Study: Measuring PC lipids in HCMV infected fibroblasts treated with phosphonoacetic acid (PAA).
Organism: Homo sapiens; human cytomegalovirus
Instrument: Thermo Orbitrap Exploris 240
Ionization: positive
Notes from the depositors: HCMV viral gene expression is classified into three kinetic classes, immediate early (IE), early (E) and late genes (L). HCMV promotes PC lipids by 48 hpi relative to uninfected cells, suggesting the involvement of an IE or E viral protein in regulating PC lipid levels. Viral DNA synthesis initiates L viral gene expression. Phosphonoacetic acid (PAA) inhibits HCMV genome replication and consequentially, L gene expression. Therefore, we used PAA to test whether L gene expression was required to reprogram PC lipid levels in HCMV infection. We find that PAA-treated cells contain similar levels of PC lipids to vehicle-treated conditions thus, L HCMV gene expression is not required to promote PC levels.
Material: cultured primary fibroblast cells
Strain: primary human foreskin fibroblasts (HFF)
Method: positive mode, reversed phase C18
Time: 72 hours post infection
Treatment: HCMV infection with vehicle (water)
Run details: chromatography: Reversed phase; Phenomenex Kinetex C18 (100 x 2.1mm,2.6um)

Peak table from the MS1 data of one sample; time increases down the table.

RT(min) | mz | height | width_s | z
14.59 | 918.8994 | 1.2e5 | 5 | -
14.59 | 258.2702 | 7.7e4 | 8 | -
14.59 | 236.1725 | 7.4e4 | 7 | -
14.59 | 306.2903 | 6.9e4 | 11 | -
14.59 | 311.2944 | 6.4e4 | 7 | -
14.62 | 1071.0053 | 1.0e5 | 6 | 1
14.62 | 210.1853 | 7.5e4 | 19 | -
14.65 | 687.2017 | 8.9e4 | 38 | -
14.65 | 453.4780 | 6.9e4 | 26 | -
14.67 | 624.8469 | 9.5e4 | 14 | -
14.67 | 447.3467 | 8.2e4 | 108 | -
14.68 | 860.8215 | 2.7e5 | 5 | 1
14.68 | 578.4414 | 8.7e4 | 26 | -
14.68 | 862.6467 | 7.4e4 | 15 | -
14.68 | 561.4342 | 7.0e4 | 21 | -
14.68 | 944.9152 | 6.3e4 | 6 | -
14.68 | 431.2374 | 6.2e4 | 19 | -
14.70 | 822.8058 | 1.6e5 | 10 | 1
14.72 | 1263.1875 | 1.5e5 | 4 | 1
14.72 | 1463.4011 | 1.3e5 | 5 | -
14.72 | 468.0051 | 8.5e4 | 60 | -
14.72 | 556.4420 | 7.5e4 | 23 | -
14.73 | 238.1025 | 6.3e4 | 17 | -
14.75 | 230.2115 | 8.9e4 | 32 | -
14.75 | 498.2434 | 7.7e4 | 7 | -
14.75 | 626.2819 | 7.6e4 | 12 | -
14.75 | 508.3892 | 7.0e4 | 9 | -
14.75 | 908.2595 | 6.8e4 | 20 | -
14.75 | 497.3813 | 6.0e4 | 15 | -
14.76 | 545.4395 | 7.6e4 | 26 | -
14.76 | 834.6160 | 6.3e4 | 7 | -
14.78 | 886.8364 | 1.5e5 | 6 | 1
14.78 | 496.4200 | 8.5e4 | 26 | -
14.78 | 368.8710 | 6.7e4 | 5 | -
14.80 | 685.4353 | 7.7e4 | 9 | -
14.81 | 564.4254 | 8.4e4 | 29 | -
14.81 | 438.3784 | 6.9e4 | 10 | -
14.83 | 805.5497 | 1.5e5 | 18 | -
14.83 | 1500.9111 | 1.3e5 | 4 | -
14.83 | 1047.0051 | 1.1e5 | 5 | -
14.83 | 707.4913 | 9.9e4 | 31 | -
14.83 | 760.5842 | 6.1e4 | 7 | -
14.84 | 213.2042 | 9.0e4 | 22 | -
14.84 | 589.1904 | 6.9e4 | 14 | -
14.84 | 215.2199 | 6.3e4 | 14 | -
14.86 | 626.2821 | 7.8e4 | 24 | -
14.86 | 695.7218 | 6.4e4 | 6 | -
14.88 | 810.8070 | 1.5e5 | 4 | 1
14.88 | 422.3265 | 8.9e4 | 36 | -
14.88 | 298.2112 | 6.5e4 | 12 | -
14.89 | 878.8686 | 5.2e5 | 6 | -
14.89 | 879.8722 | 4.8e5 | 5 | 1
14.89 | 920.9148 | 4.1e5 | 5 | 1
14.89 | 841.7773 | 3.3e5 | 5 | 1
14.89 | 892.8844 | 3.0e5 | 6 | 1
14.89 | 894.8974 | 2.4e5 | 5 | 1
14.89 | 852.8525 | 1.8e5 | 4 | -
14.89 | 1073.0213 | 1.2e5 | 7 | 1
14.89 | 864.8394 | 9.4e4 | 7 | -
14.89 | 866.8694 | 9.1e4 | 5 | -
14.89 | 482.0206 | 6.3e4 | 24 | -
14.91 | 906.8996 | 2.9e5 | 5 | 1
14.91 | 562.4017 | 1.3e5 | 32 | -
14.91 | 614.4832 | 1.0e5 | 13 | -
14.92 | 1537.9189 | 1.1e5 | 8 | -
14.92 | 907.2604 | 8.6e4 | 30 | -
14.92 | 252.2071 | 7.2e4 | 14 | -
14.92 | 266.2228 | 6.4e4 | 18 | -
14.92 | 224.2009 | 6.0e4 | 22 | -
14.96 | 862.8373 | 2.2e5 | 6 | 1
14.96 | 379.9163 | 1.1e5 | 35 | -
14.96 | 447.3464 | 7.3e4 | 16 | -
14.97 | 904.8840 | 1.2e5 | 4 | 1
14.97 | 438.3787 | 6.6e4 | 6 | -
14.99 | 544.1373 | 7.5e4 | 48 | -
14.99 | 821.1910 | 6.3e4 | 18 | -
15.00 | 761.2199 | 1.7e5 | 8 | -
15.00 | 1573.9305 | 1.2e5 | 6 | 1
15.00 | 582.8622 | 6.0e4 | 16 | -
15.02 | 561.4343 | 6.4e4 | 7 | -
15.05 | 488.8723 | 1.0e5 | 120 | -
15.05 | 888.8528 | 8.8e4 | 5 | -
15.05 | 592.4573 | 7.0e4 | 14 | -
15.07 | 596.6087 | 8.2e4 | 61 | -
15.07 | 497.3813 | 6.9e4 | 13 | -
15.07 | 236.1725 | 6.3e4 | 23 | -
15.08 | 906.2593 | 1.0e5 | 58 | -
15.08 | 760.5845 | 8.3e4 | 15 | -
15.08 | 512.4154 | 8.0e4 | 29 | -
15.08 | 850.8377 | 7.6e4 | 4 | -
15.10 | 614.4830 | 1.1e5 | 13 | -
15.12 | 530.4203 | 9.9e4 | 33 | -
15.12 | 237.1961 | 7.7e4 | 28 | -
15.13 | 800.5945 | 7.4e4 | 9 | -
15.13 | 496.4199 | 7.1e4 | 12 | -
15.13 | 238.1025 | 6.8e4 | 19 | -
15.13 | 207.1856 | 6.6e4 | 32 | -
15.15 | 1331.2495 | 4.1e5 | 6 | 1
15.15 | 531.4621 | 1.0e5 | 49 | -
15.15 | 685.4353 | 6.8e4 | 9 | -
